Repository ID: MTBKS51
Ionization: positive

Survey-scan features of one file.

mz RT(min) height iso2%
425.381 15.20 5.5e1 -
111.282 15.20 5.5e1 -
111.329 15.20 4.4e1 -
270.283 15.20 4.1e1 -
467.352 15.20 3.5e1 -
368.319 15.20 3.5e1 -
454.438 15.21 1.6e2 -
449.384 15.21 6.8e1 -
453.789 15.21 4.8e1 -
692.698 15.21 4.2e1 -
672.646 15.21 4.1e1 -
138.984 15.21 3.4e1 -
512.516 15.22 1.3e2 -
622.619 15.22 1.1e2 -
497.489 15.22 1.1e2 -
479.436 15.22 1.0e2 -
579.563 15.22 8.1e1 -
621.622 15.22 6.1e1 -
380.340 15.22 5.2e1 -
631.607 15.22 4.7e1 -
282.227 15.22 4.6e1 -
457.349 15.22 4.3e1 -
381.212 15.22 4.1e1 -
291.258 15.22 3.9e1 -
565.547 15.23 9.4e1 -
436.386 15.23 9.2e1 -
575.531 15.23 8.3e1 -
474.403 15.23 7.8e1 -
662.641 15.23 7.6e1 -
142.996 15.23 7.5e1 -
411.360 15.23 5.9e1 -
391.298 15.23 5.4e1 -
527.545 15.23 4.4e1 -
224.996 15.23 3.4e1 -
590.563 15.24 1.6e2 -
542.453 15.24 1.4e2 -
571.476 15.24 1.0e2 -
454.377 15.24 9.2e1 -
545.484 15.24 8.8e1 -
455.432 15.24 8.4e1 -
383.222 15.24 7.0e1 -
494.808 15.24 6.6e1 -
676.666 15.24 6.1e1 -
434.374 15.24 6.0e1 -
582.492 15.24 5.7e1 -
357.262 15.24 4.6e1 -
256.921 15.24 4.4e1 -
678.260 15.24 3.6e1 -
498.402 15.25 1.1e2 -
396.342 15.25 8.9e1 -
636.643 15.25 8.6e1 -
488.422 15.25 8.4e1 -
471.482 15.25 5.5e1 -
631.596 15.25 5.1e1 -
459.366 15.25 4.8e1 -
641.559 15.25 4.8e1 -
790.592 15.25 4.5e1 -
730.556 15.25 4.1e1 -
663.465 15.25 3.4e1 -
588.544 15.26 1.2e2 -
456.452 15.26 1.1e2 -
636.634 15.26 1.1e2 -
644.601 15.26 8.3e1 -
422.372 15.26 8.1e1 -
593.581 15.26 7.9e1 -
451.398 15.26 7.5e1 -
664.651 15.26 6.6e1 -
357.271 15.26 4.5e1 -
429.315 15.26 4.0e1 -
535.500 15.26 1.5e2 -
582.593 15.26 9.2e1 -
557.480 15.26 8.3e1 -
527.437 15.26 8.1e1 -
621.610 15.26 7.0e1 -
473.374 15.26 6.7e1 -
437.373 15.26 6.7e1 -
635.628 15.26 6.6e1 -
672.525 15.26 6.2e1 -
616.465 15.26 5.1e1 -
580.576 15.27 1.6e2 -
410.359 15.27 1.2e2 -
243.888 15.27 1.1e2 -
581.567 15.27 9.6e1 -
282.285 15.27 8.8e1 -
605.568 15.27 8.6e1 -
401.288 15.27 7.5e1 -
503.442 15.27 6.8e1 -
379.313 15.27 5.8e1 -
485.494 15.27 5.4e1 -
460.389 15.27 5.3e1 -
156.997 15.27 5.1e1 -
428.419 15.27 5.1e1 -
606.593 15.28 1.5e2 -
526.436 15.28 1.3e2 -
554.459 15.28 8.7e1 -
585.504 15.28 8.2e1 -
426.408 15.28 7.9e1 -
637.637 15.28 5.6e1 -
686.645 15.28 5.1e1 -
427.388 15.28 4.7e1 -
446.375 15.28 4.6e1 -
692.680 15.28 4.3e1 -
256.266 15.28 3.6e1 -
509.484 15.29 1.6e2 -
141.963 15.29 1.1e2 -
100.015 15.29 9.5e1 -
567.560 15.29 8.9e1 -
517.453 15.29 8.6e1 -
335.282 15.29 7.0e1 -
447.371 15.29 6.3e1 -
245.888 15.29 6.1e1 -
412.388 15.29 5.9e1 -
559.128 15.29 5.7e1 -
676.677 15.29 5.3e1 -
677.669 15.29 4.3e1 -
594.286 15.29 4.0e1 -
114.020 15.29 3.7e1 -
598.632 15.29 3.4e1 -
498.398 15.30 1.2e2 -
568.189 15.30 1.1e2 -
616.574 15.30 1.1e2 -
284.916 15.30 1.1e2 -
593.271 15.30 9.3e1 -
110.022 15.30 9.1e1 -
512.415 15.30 9.0e1 -
463.396 15.30 8.0e1 -
459.352 15.30 6.5e1 -
647.623 15.30 5.5e1 -
541.453 15.30 5.5e1 -
494.815 15.30 4.1e1 -
704.701 15.30 3.7e1 -
554.566 15.31 1.1e2 -
442.439 15.31 8.4e1 -
587.517 15.31 8.0e1 -
519.139 15.31 7.0e1 -
380.334 15.31 5.7e1 -
500.514 15.31 5.0e1 -
338.343 15.31 4.5e1 -
486.500 15.31 4.4e1 -
675.649 15.31 4.0e1 -
393.319 15.31 3.5e1 -
554.181 15.31 1.5e2 -
526.533 15.31 1.4e2 -
372.105 15.31 1.2e2 -
634.622 15.31 1.2e2 -
702.539 15.31 9.3e1 -
373.106 15.31 8.7e1 -
543.462 15.31 8.4e1 -
437.383 15.31 7.2e1 -
569.191 15.31 6.9e1 -
556.180 15.31 6.6e1 -
537.151 15.31 6.2e1 -
569.585 15.31 5.9e1 -
678.663 15.31 5.9e1 -
420.356 15.31 5.3e1 -
698.623 15.31 5.3e1 -
556.576 15.31 5.1e1 -
744.578 15.31 4.4e1 -
471.365 15.31 3.9e1 -
467.340 15.31 3.9e1 -
383.347 15.31 3.8e1 -
470.470 15.32 1.5e2 -
540.551 15.32 1.2e2 -
568.200 15.32 1.1e2 -
593.283 15.32 8.7e1 -
573.518 15.32 8.1e1 -
463.392 15.32 7.6e1 -
448.392 15.32 7.1e1 -
596.519 15.32 6.9e1 -
513.524 15.32 6.1e1 -
760.554 15.32 4.4e1 -
427.398 15.32 4.3e1 -
619.439 15.32 4.1e1 -
747.548 15.32 4.0e1 -
707.484 15.32 3.7e1 -
113.020 15.33 1.3e2 -
503.434 15.33 7.4e1 -
603.566 15.33 7.2e1 -
398.369 15.33 3.8e1 -
112.522 15.34 1.3e2 -
440.358 15.34 1.1e2 -
630.589 15.34 1.1e2 -
531.458 15.34 1.0e2 -
638.653 15.34 7.9e1 -
501.413 15.34 7.8e1 -
391.294 15.34 6.8e1 -
682.611 15.34 4.8e1 -
666.686 15.34 4.3e1 -
538.156 15.34 3.9e1 -
339.274 15.34 3.7e1 -
174.969 15.34 3.6e1 -
186.985 15.35 1.6e2 -
479.435 15.35 1.1e2 -
529.441 15.35 1.0e2 -
642.572 15.35 9.5e1 -
475.403 15.35 7.2e1 -
443.340 15.35 6.2e1 -
514.536 15.35 5.9e1 -
409.358 15.35 5.8e1 -
486.405 15.35 5.7e1 -
